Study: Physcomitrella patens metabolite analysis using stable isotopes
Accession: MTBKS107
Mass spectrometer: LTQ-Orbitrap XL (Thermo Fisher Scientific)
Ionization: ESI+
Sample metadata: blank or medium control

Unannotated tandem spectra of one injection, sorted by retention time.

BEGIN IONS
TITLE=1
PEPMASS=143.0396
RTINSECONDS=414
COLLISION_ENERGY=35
102.078 100
114.951 8
120.103 9
125.010 7
END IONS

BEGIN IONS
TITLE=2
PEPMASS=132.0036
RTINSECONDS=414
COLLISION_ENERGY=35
88.068 100
114.084 3
END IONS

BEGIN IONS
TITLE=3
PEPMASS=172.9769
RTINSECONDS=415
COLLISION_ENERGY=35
127.008 78
128.052 3
129.030 7
131.084 17
132.090 100
142.950 72
144.014 3
150.073 4
END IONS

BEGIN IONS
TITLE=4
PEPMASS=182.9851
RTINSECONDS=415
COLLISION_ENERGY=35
142.107 100
END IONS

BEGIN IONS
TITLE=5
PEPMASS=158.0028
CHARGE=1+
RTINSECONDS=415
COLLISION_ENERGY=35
107.051 30
117.024 100
END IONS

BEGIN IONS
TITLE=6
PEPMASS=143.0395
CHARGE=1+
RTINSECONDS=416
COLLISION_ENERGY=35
102.080 100
115.024 9
120.007 9
124.996 6
END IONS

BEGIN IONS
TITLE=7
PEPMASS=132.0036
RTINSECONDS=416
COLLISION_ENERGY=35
88.067 100
104.070 33
114.116 4
END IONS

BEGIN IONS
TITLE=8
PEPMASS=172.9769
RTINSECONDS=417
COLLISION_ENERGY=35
126.997 82
128.037 4
129.085 6
131.114 23
132.055 100
142.948 68
149.835 4
END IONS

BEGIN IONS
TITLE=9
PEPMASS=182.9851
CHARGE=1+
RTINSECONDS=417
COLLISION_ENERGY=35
141.977 100
END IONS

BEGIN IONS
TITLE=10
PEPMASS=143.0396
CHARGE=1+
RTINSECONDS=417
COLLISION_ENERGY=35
102.064 100
114.994 8
120.061 9
125.029 6
END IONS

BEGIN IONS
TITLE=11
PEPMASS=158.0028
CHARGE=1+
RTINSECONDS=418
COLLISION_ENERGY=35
107.022 29
117.046 100
END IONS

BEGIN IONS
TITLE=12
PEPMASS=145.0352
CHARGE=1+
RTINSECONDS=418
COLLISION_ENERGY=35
104.010 100
121.984 12
127.042 4
END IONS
